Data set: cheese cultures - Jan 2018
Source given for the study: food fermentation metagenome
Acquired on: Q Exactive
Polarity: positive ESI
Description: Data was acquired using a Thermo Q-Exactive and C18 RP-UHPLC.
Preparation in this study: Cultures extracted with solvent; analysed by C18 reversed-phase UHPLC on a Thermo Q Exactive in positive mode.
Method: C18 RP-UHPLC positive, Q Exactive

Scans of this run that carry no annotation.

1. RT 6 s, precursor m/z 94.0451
m/z|intensity
53.0391|4.4
56.9653|3.7
62.0244|2.2
67.0545|2.3
71.0293|100.0
72.0283|3.7
78.0375|2.1
80.0345|22.0
82.0378|2.2

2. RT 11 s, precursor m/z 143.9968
m/z|intensity
56.9652|4.8
70.0128|4.6
78.9971|2.4
79.0180|26.0
84.9598|100.0
88.0232|13.7
97.0076|12.5
102.0130|3.4
102.9702|18.6
104.0084|2.2
120.0236|41.2
120.9808|7.9
121.9660|4.1
122.0192|65.4

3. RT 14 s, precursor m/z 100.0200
m/z|intensity
56.9652|3.4
58.9982|48.4
59.9990|2.5
77.0085|22.8
82.0139|100.0
83.0144|5.4
95.0189|3.5

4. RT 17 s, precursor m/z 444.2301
m/z|intensity
80.9480|99.9
82.9450|100.0
90.9768|4.0
96.9218|27.4
138.9064|4.5
140.9034|13.0
142.9005|3.3
150.0138|4.6
164.9300|2.1
196.8650|2.5
198.8619|18.7
200.8590|17.7
202.8565|2.1
206.8942|6.2
208.8909|17.3
210.8881|5.1
256.8207|6.2
258.8177|20.1
260.8147|6.6
444.2327|3.7

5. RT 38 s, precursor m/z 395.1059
m/z|intensity
70.0654|3.7
72.0811|1.8
80.9478|2.6
82.0653|1.9
84.0808|3.8
110.0600|32.6
129.1021|3.7
181.0970|34.9
182.1007|1.8
203.0790|86.6
204.0824|4.3
215.0161|21.9
221.0896|33.5
305.1102|22.7
335.0848|1.8
338.1428|9.6
349.1002|3.6
377.0950|5.8
395.1060|100.0

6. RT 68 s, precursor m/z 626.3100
m/z|intensity
138.0526|14.1
233.1273|2.8
235.1048|4.6
251.1365|22.4
348.1895|100.0
349.1928|9.5

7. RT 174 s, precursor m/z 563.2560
m/z|intensity
70.0654|16.7
160.0345|100.0
190.0563|21.4
219.1756|3.6
245.1136|4.3
273.8695|3.8
307.1013|7.7
381.1155|4.4
559.1486|4.4
563.2549|60.4

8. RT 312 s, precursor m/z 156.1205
m/z|intensity
56.9652|9.2
70.0655|3.8
72.9374|2.6
74.9379|2.5
77.0420|10.4
86.0966|3.8
87.0625|4.9
93.0368|6.4
97.9916|2.1
105.0731|100.0
113.9640|2.4
115.0936|2.0
115.9643|12.9
116.0709|4.4
121.0681|2.8
128.0893|4.7
133.1044|27.0
133.9750|3.5
156.1205|2.4

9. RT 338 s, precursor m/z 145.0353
m/z|intensity
62.9295|5.9
81.0145|6.5
84.9599|5.1
90.0196|3.4
97.0077|5.5
100.0216|18.7
103.9556|3.9
104.0086|2.8
118.0651|2.9
121.9662|34.8
122.0193|100.0
145.0352|5.9

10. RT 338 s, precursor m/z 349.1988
m/z|intensity
54.9249|1.7
70.0652|3.2
186.8460|2.3
201.8021|2.1
225.1106|3.2
331.1845|4.3
349.1982|100.0

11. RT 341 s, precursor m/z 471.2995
m/z|intensity
70.0654|10.7
84.0810|2.4
86.0965|3.5
116.0706|2.6
120.0807|2.1
237.1158|5.9
245.0700|6.6
255.1265|56.7
273.1371|100.0
274.1408|6.2
291.1472|39.0
292.1527|2.6
296.1522|6.6
471.2989|20.7

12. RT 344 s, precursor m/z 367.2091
m/z|intensity
69.9477|5.9
70.0656|8.9
102.0178|7.9
189.1177|5.8
245.8522|6.9
325.1696|20.7
334.2740|25.0
367.2069|100.0

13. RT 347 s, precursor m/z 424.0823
m/z|intensity
70.0655|2.0
88.0216|19.7
102.0372|4.1
109.0760|5.4
114.0371|3.0
126.0376|5.8
128.0707|3.6
134.0094|12.7
160.0250|35.7
162.0042|44.9
162.0405|3.4
174.0555|4.8
188.0201|29.2
194.0128|19.8
203.0815|100.0
204.0848|5.1
219.0630|5.0
222.0082|4.1
229.0968|12.1
263.0849|8.1
273.0695|4.0
424.0818|4.8

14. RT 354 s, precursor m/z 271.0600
m/z|intensity
56.0500|2.1
73.0109|10.9
112.0214|2.1
126.0373|100.0
127.0402|2.5
153.0484|3.5
170.0271|10.8
271.0569|69.3

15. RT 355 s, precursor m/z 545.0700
m/z|intensity
70.0654|8.4
155.0640|13.3
241.0287|9.9
259.0389|50.6
260.0447|2.4
261.9848|12.5
271.0245|2.4
277.0488|21.8
279.9945|3.6
296.0706|8.5
314.0806|14.6
317.0278|2.6
342.0585|100.0
343.0623|9.3
360.0684|67.0
361.0729|5.0
501.0768|41.1
502.0804|2.9
545.0661|83.8

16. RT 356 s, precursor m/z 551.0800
m/z|intensity
70.0655|6.5
72.0812|2.7
78.9592|2.9
91.9149|3.0
113.8612|2.6
216.0068|100.0
221.0360|5.9
245.0334|5.8
247.0457|13.6
247.9791|46.2
299.0295|2.8
303.0201|69.5
349.0086|16.1
369.3375|2.9
551.0831|52.1

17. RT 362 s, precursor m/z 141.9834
m/z|intensity
56.9653|7.9
60.9581|2.5
70.0129|18.9
79.0181|100.0
88.0232|47.2
118.9674|5.6
120.0237|3.3

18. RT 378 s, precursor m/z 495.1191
m/z|intensity
70.0653|2.3
85.0763|3.6
102.0371|12.2
112.0216|7.6
113.0297|2.6
114.0374|7.9
121.0289|8.7
143.0639|6.2
155.0638|7.6
160.0246|3.6
172.0256|2.3
174.0551|2.7
175.0869|7.6
185.0381|100.0
189.0513|2.3
199.0536|2.0
205.0976|22.9
208.0430|7.5
229.0968|2.1
231.0260|40.2
231.1152|3.3
245.0432|2.2
257.0413|60.0
258.0440|2.9
265.1013|3.1
275.0849|13.0
309.0723|14.3

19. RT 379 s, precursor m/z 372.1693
m/z|intensity
112.9909|6.1
131.0016|8.2
149.0123|6.7
211.0996|3.8
229.1111|43.9
247.1216|100.0
248.1244|3.9
252.1278|3.2
265.1320|23.1
270.1380|5.0
273.1364|2.1
285.1370|23.8
303.1480|13.4
326.1651|3.0
331.1427|38.5
332.1460|2.1
349.1541|7.7
372.1696|2.6

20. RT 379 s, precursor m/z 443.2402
m/z|intensity
52.9794|11.7
66.0289|15.2
76.9473|13.6
119.0856|100.0
193.0173|17.4
194.1431|17.0
213.1653|24.1
232.9288|17.9
233.1542|19.0
239.8401|15.4
241.8741|20.8
259.1682|20.4
267.7105|15.9
411.2167|83.3

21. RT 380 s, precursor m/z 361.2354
m/z|intensity
57.9828|2.6
67.0545|2.5
70.0655|4.0
86.0967|2.6
95.0856|3.7
120.0808|4.2
133.0345|5.4
148.8853|2.3
149.0129|2.8
151.0452|2.3
229.1113|12.9
247.1217|39.5
249.1545|13.8
265.1323|12.8
275.1733|2.7
285.1365|17.4
287.1702|100.0
288.1730|5.2
303.1456|11.8
305.1805|4.5
343.2260|2.9
361.2348|82.4

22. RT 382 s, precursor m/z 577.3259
m/z|intensity
112.9909|5.4
131.0016|8.0
149.0122|8.5
211.0990|4.8
229.1110|40.6
230.1135|2.4
247.1216|100.0
248.1252|4.7
252.1269|2.3
265.1319|28.1
270.1374|5.4
285.1370|24.3
286.1402|2.4
303.1475|30.4
321.1583|4.8
326.1638|2.8
331.1425|73.8
332.1458|5.3
349.1536|12.6
372.1693|3.1
439.2724|3.5
457.2834|6.6

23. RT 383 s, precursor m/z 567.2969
m/z|intensity
70.0654|4.3
84.0808|2.4
112.9912|3.1
131.0015|8.0
149.0123|10.8
211.1007|2.3
229.1110|36.2
247.1214|100.0
261.1383|2.1
265.1317|25.9
285.1370|33.1
303.1474|58.0
304.1514|2.2
321.1144|3.4
321.1588|9.8
326.1633|4.1
339.1249|12.0
355.3513|2.1
377.1849|4.1
439.2721|11.6
457.2838|17.5

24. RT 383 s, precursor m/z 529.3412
m/z|intensity
126.0372|2.5
205.0972|2.2
264.0363|2.5
265.0393|2.1
265.1472|12.2
283.1577|82.6
284.1610|7.1
301.1682|100.0
302.1713|8.3
306.1744|4.6
319.1788|26.3
320.1826|3.0
324.1844|8.9
529.3419|16.5

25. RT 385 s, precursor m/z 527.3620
m/z|intensity
140.0677|3.0
155.0101|6.7
203.0812|3.4
263.0515|4.3
264.0358|4.6
265.1470|11.8
283.1577|75.3
284.1609|5.9
285.2425|3.5
291.0611|2.5
301.1682|100.0
302.1720|8.4
306.1726|3.6
319.1788|29.5
324.1839|8.3
527.3618|14.5

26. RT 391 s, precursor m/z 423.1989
m/z|intensity
70.0655|3.8
73.8790|2.2
160.0428|14.0
186.0586|15.7
198.8741|2.4
218.0244|2.4
406.2426|3.6
423.1965|100.0

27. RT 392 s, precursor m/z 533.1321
m/z|intensity
100.0216|40.5
111.0916|3.4
114.0373|41.3
123.0922|3.5
126.0377|2.7
136.0192|3.2
142.0298|64.7
143.0102|6.0
161.0688|11.8
205.0995|2.7
206.0718|4.3
211.0516|31.4
212.0594|13.9
219.0492|2.6
225.0668|83.8
227.0791|9.9
228.0124|63.1
230.0247|10.2
248.0834|5.9
268.8825|2.7
283.0547|10.7
299.0822|33.3
326.0945|14.4
328.1105|13.4
331.0552|28.1
340.1096|5.0
368.1018|19.0
386.0975|57.5
487.1485|19.8
533.1323|100.0

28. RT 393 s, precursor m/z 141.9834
m/z|intensity
56.9653|9.0
60.9581|2.1
70.0129|20.1
79.0181|100.0
88.0232|47.2
102.0338|2.0
118.9674|8.0

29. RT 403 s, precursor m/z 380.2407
m/z|intensity
297.1752|1.8
299.1299|3.7
315.1836|4.4
316.1875|1.5
339.2143|51.5
340.2192|3.1
380.2409|100.0

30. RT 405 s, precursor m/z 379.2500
m/z|intensity
62.0652|2.0
69.0705|2.1
279.1625|12.7
297.1731|62.2
315.1842|84.3
316.1883|8.7
320.1909|2.9
333.1936|18.7
338.2001|4.8
339.2154|23.2
346.0458|2.6
379.2460|100.0

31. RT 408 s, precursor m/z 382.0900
m/z|intensity
80.9481|11.4
145.0865|2.7
177.1272|2.8
247.1211|2.2
280.8109|2.1
303.0787|3.3
315.1907|11.7
335.2796|2.7
341.0589|18.2
341.2299|100.0
359.0691|35.5
382.0851|2.4

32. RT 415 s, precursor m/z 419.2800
m/z|intensity
92.0371|2.1
281.1359|14.6
376.8764|2.3
415.3222|2.3
419.2772|100.0

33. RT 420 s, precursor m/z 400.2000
m/z|intensity
56.9651|2.8
112.9910|4.9
131.0017|5.6
149.0120|5.4
177.0070|2.8
239.1306|7.9
257.1422|84.3
258.1452|4.3
275.1526|100.0
276.1562|6.2
280.1575|5.3
293.1616|5.3
296.2942|2.6
298.1680|4.9
313.1680|26.3
331.1787|8.1
354.1952|3.4
359.1741|38.9
360.1754|3.3
377.1837|4.6

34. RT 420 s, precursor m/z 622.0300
m/z|intensity
65.0200|8.3
99.9947|7.6
103.0053|6.1
123.9957|9.9
125.9915|22.6
168.0031|3.3
185.9489|7.6
204.9734|10.0
206.9693|3.7
243.9422|3.8
245.9365|12.4
246.9207|9.9
247.9337|11.6
248.9799|3.5
254.9253|3.3
267.9410|6.8
269.9371|11.4
274.9317|10.8
285.9502|3.4
287.9474|9.4
288.9302|3.5
289.9422|14.7
290.9262|10.9
291.9376|3.7
309.9513|7.1
329.9590|6.9
331.9540|17.0
351.9607|7.3
393.9720|13.8
413.9772|6.2
415.9719|3.4
455.9869|6.7
475.9937|3.7
477.9904|7.1
540.0065|14.3
622.0287|100.0

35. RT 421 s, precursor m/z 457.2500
m/z|intensity
57.0703|6.6
70.0658|3.6
74.0062|3.1
120.0439|4.0
147.0563|4.0
162.9789|4.3
192.8320|3.9
239.9324|4.5
319.1939|60.0
320.1968|5.9
337.2048|100.0
338.2097|17.3
355.2160|43.3
378.2319|6.9
411.2422|16.6

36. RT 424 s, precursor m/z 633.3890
m/z|intensity
112.9908|3.1
131.0015|6.0
149.0122|6.8
239.1307|7.1
257.1423|85.5
258.1458|5.6
275.1527|100.0
276.1561|5.8
280.1580|5.7
293.1628|3.7
298.1686|4.9
313.1681|28.8
314.1717|2.4
331.1789|25.3
332.1820|2.1
349.1893|2.4
354.1964|2.7
359.1741|70.3
360.1778|5.8
377.1842|5.9
400.2003|3.5
495.3356|3.6
513.3466|5.9

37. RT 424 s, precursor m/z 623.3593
m/z|intensity
131.0016|4.8
149.0121|7.8
239.1328|7.0
257.1423|80.3
258.1459|2.3
275.1525|100.0
276.1564|6.0
280.1584|6.2
293.1617|4.5
298.1678|4.5
313.1686|32.2
331.1787|40.7
349.1461|11.3
349.1885|5.7
405.2167|2.3
495.3353|7.7
513.3458|15.8

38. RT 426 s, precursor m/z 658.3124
m/z|intensity
88.9972|31.7
101.0600|4.4
134.9245|4.0
162.9071|18.2
245.1488|100.0
348.0955|40.4
414.1848|4.5
519.7111|5.4
521.2921|4.9
658.3090|31.0

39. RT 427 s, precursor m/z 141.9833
m/z|intensity
56.9652|9.7
59.9306|2.2
70.0128|22.5
79.0180|100.0
88.0232|47.2
118.9674|13.1

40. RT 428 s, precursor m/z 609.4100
m/z|intensity
135.1620|3.5
187.8077|2.8
203.0813|16.3
283.1203|4.3
311.1896|3.6
313.1736|23.4
317.1776|30.4
318.1798|5.5
329.2006|5.6
335.1891|100.0
336.1927|34.2
337.1765|20.6
341.2068|6.7
353.2008|26.4
354.2030|7.0
376.2151|6.8
